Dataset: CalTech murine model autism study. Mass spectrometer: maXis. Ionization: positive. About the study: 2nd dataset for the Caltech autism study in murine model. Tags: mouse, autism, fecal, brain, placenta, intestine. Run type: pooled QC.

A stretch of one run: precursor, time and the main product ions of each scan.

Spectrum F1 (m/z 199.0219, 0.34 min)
> 95.088 (4)
> 98.973 (4)
> 113.983 (4)
> 116.988 (11)
> 127.014 (2)
> 128.952 (2)
> 131.839 (7)
> 134.994 (5)
> 135.011 (4)
> 142.011 (4)
> 153.008 (4)
> 153.127 (3)
> 156.979 (5)
> 157.975 (4)
> 158.996 (2)
> 162.021 (4)
> 173.982 (8)
> 174.998 (5)
> 175.987 (19)
> 176.023 (6)
> 177.001 (4)
> 180.025 (5)
> 193.983 (7)
> 195.016 (5)
> 199.023 (100)

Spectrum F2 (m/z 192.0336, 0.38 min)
> 76.041 (8)
> 88.020 (7)
> 88.041 (20)
> 100.023 (9)
> 100.986 (9)
> 101.005 (9)
> 116.967 (9)
> 118.984 (17)
> 120.066 (8)
> 128.985 (7)
> 130.055 (11)
> 132.101 (8)
> 133.067 (11)
> 134.045 (33)
> 144.958 (18)
> 146.030 (86)
> 146.996 (13)
> 150.968 (13)
> 158.048 (8)
> 162.970 (61)
> 163.193 (5)
> 174.991 (9)
> 176.057 (21)
> 177.043 (13)
> 181.078 (8)
> 183.019 (7)
> 192.034 (100)

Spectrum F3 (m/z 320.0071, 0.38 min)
> 130.050 (8)
> 131.973 (18)
> 147.078 (11)
> 148.045 (13)
> 156.986 (9)
> 157.992 (36)
> 159.000 (10)
> 170.012 (8)
> 174.009 (8)
> 176.003 (27)
> 185.983 (27)
> 186.995 (10)
> 195.000 (9)
> 202.986 (13)
> 203.995 (100)
> 205.002 (13)
> 217.977 (21)
> 222.004 (44)
> 230.014 (57)
> 248.018 (26)
> 250.027 (10)
> 258.007 (30)
> 274.028 (13)
> 275.270 (10)
> 276.020 (44)
> 278.031 (9)
> 278.981 (14)
> 302.020 (10)

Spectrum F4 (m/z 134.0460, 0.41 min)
> 88.041 (51)
> 95.016 (8)
> 116.035 (34)
> 116.985 (7)
> 134.045 (100)

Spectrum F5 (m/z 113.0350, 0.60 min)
> 89.818 (4)
> 110.018 (14)
> 113.035 (100)

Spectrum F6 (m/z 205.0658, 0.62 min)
> 85.013 (4)
> 87.027 (1)
> 98.974 (2)
> 102.038 (35)
> 102.057 (14)
> 112.041 (2)
> 115.997 (2)
> 116.016 (6)
> 134.994 (2)
> 140.001 (2)
> 144.982 (3)
> 146.974 (2)
> 158.011 (1)
> 158.975 (1)
> 159.060 (3)
> 162.022 (6)
> 169.894 (2)
> 173.991 (2)
> 176.983 (5)
> 181.001 (5)
> 186.035 (1)
> 186.996 (2)
> 188.040 (11)
> 189.007 (1)
> 189.048 (2)
> 195.023 (2)
> 201.153 (2)
> 205.066 (100)

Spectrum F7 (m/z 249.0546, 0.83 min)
> 76.042 (8)
> 88.046 (13)
> 90.058 (9)
> 98.976 (6)
> 100.018 (9)
> 100.042 (14)
> 121.970 (9)
> 128.016 (4)
> 146.026 (20)
> 146.048 (8)
> 155.973 (8)
> 157.060 (11)
> 164.990 (8)
> 172.980 (15)
> 173.958 (7)
> 187.997 (7)
> 188.921 (12)
> 203.050 (100)
> 205.045 (10)
> 206.011 (16)
> 207.020 (15)
> 209.083 (9)
> 226.952 (9)
> 233.010 (7)
> 245.945 (5)
> 249.055 (90)

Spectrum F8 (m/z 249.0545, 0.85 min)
> 88.023 (8)
> 115.078 (10)
> 116.026 (15)
> 131.972 (9)
> 134.016 (8)
> 146.030 (13)
> 146.057 (10)
> 146.999 (10)
> 157.046 (9)
> 162.027 (8)
> 175.013 (10)
> 180.988 (10)
> 182.947 (7)
> 185.933 (11)
> 191.008 (12)
> 203.049 (100)
> 204.052 (10)
> 205.048 (8)
> 205.132 (9)
> 207.024 (17)
> 207.997 (9)
> 208.975 (9)
> 219.989 (8)
> 221.023 (9)
> 232.986 (7)
> 233.179 (8)
> 234.157 (10)
> 249.052 (95)

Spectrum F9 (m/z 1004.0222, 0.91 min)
> 83.063 (10)
> 88.077 (9)
> 117.069 (9)
> 132.986 (13)
> 431.968 (9)
> 677.993 (7)
> 737.733 (5)
> 739.183 (9)
> 746.812 (12)
> 747.827 (8)
> 759.674 (7)
> 769.804 (9)
> 769.974 (8)
> 845.040 (6)
> 883.129 (4)
> 891.202 (6)
> 911.741 (5)
> 922.059 (9)
> 943.989 (100)
> 944.982 (25)
> 949.605 (7)
> 966.975 (6)
> 985.005 (5)

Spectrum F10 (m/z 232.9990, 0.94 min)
> 98.976 (17)
> 114.950 (7)
> 117.080 (15)
> 130.959 (9)
> 132.959 (7)
> 141.068 (10)
> 142.955 (7)
> 144.956 (11)
> 150.969 (10)
> 162.975 (35)
> 164.993 (13)
> 170.975 (11)
> 171.973 (13)
> 172.097 (7)
> 172.976 (9)
> 174.970 (22)
> 188.981 (8)
> 189.996 (11)
> 190.992 (14)
> 191.974 (50)
> 192.979 (100)
> 204.987 (13)
> 205.026 (11)
> 205.985 (8)
> 208.986 (30)
> 209.984 (12)
> 210.984 (16)
> 216.963 (15)

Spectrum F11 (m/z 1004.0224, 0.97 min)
> 84.080 (6)
> 157.075 (9)
> 194.940 (7)
> 430.157 (11)
> 464.833 (5)
> 564.700 (8)
> 588.832 (10)
> 714.508 (4)
> 732.940 (9)
> 737.348 (9)
> 740.646 (7)
> 766.429 (18)
> 826.463 (10)
> 829.709 (9)
> 839.715 (8)
> 865.943 (7)
> 871.568 (6)
> 873.869 (6)
> 907.432 (4)
> 921.136 (12)
> 939.949 (13)
> 943.822 (10)
> 943.865 (9)
> 943.986 (100)
> 945.000 (37)
> 945.979 (13)
> 954.404 (7)
> 959.087 (5)

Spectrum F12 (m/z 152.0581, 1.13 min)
> 110.034 (6)
> 132.958 (15)
> 133.959 (4)
> 135.120 (4)
> 142.949 (3)
> 152.057 (100)
